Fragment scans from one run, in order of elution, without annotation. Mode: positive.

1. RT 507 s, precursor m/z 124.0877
124.0885: 100
83.0600: 3
106.0741: 3
81.0682: 2
119.9580: 2
84.0552: 1

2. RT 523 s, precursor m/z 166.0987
124.0878: 100
166.0996: 55
84.0422: 13
81.0382: 8
125.0818: 6
139.1261: 6
137.0830: 6
91.0555: 6
120.0766: 6
124.0658: 6
148.0836: 5

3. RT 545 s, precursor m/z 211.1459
211.1476: 100
126.1235: 15
168.0833: 11
86.0869: 10
138.1275: 10
114.0899: 10
154.0766: 9
193.0987: 7
98.0590: 5

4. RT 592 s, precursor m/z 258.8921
90.9767: 100
257.1392: 16
257.1756: 10
124.0885: 5
217.2334: 4
226.8981: 3
172.0447: 3
86.0969: 3
110.0962: 3
116.9714: 3
208.8875: 3

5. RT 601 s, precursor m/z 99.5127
97.0097: 100
88.0047: 78
97.9665: 11
79.0004: 10
98.0091: 9
83.9975: 8
93.0025: 8
76.9250: 7
89.0004: 5
92.9485: 5

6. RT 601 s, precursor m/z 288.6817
110.0715: 100
116.0704: 55
251.1513: 35
223.1573: 29
165.1152: 23
86.0989: 22
178.1368: 18
248.9057: 12
264.8859: 12
253.9136: 9
111.0756: 9
124.0883: 9
183.1486: 9
194.8764: 8
207.8777: 8
230.1140: 8
233.1443: 8
161.1227: 8
166.0484: 8
206.1334: 8
224.1661: 8
227.1013: 7

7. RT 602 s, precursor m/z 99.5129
97.0107: 100
88.0040: 36
87.0057: 9
98.0073: 9
79.0005: 6
89.0037: 5
96.0107: 4

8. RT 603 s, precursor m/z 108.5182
87.0046: 100
96.0104: 96
97.0108: 37
86.0073: 16
88.0056: 14
106.0168: 13
105.0178: 12
77.9952: 11
95.0113: 10
98.0096: 5
95.0295: 4
98.9428: 4
105.9969: 4
99.0178: 4
82.9925: 3
97.1251: 3
96.0882: 3

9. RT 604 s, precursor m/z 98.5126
96.0096: 100
87.0048: 90
97.0095: 18
90.9483: 10
95.0128: 8
86.0065: 8
88.0008: 3

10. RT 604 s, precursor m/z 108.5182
87.0048: 100
96.0103: 82
86.0077: 18
105.0159: 14
95.0132: 6
76.9998: 6
97.0128: 5
106.0148: 3

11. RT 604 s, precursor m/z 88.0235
88.0245: 100
86.0071: 97

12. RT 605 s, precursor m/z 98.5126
96.0096: 100
87.0045: 88
90.9470: 10
95.0124: 7
86.0076: 6
77.9993: 5
88.0057: 4
88.9484: 3

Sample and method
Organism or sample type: Lactococcus lactis
Mass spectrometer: maXis 4G
Study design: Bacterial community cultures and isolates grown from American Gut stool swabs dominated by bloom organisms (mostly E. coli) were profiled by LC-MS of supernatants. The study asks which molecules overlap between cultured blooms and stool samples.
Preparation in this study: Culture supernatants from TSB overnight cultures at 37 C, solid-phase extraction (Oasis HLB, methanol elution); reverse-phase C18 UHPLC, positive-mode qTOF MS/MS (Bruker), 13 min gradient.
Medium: tryptic soy broth
Material: culture supernatant
Extract: solid-phase extraction, methanol eluate
Dataset: AMG Bloom Attack
MassIVE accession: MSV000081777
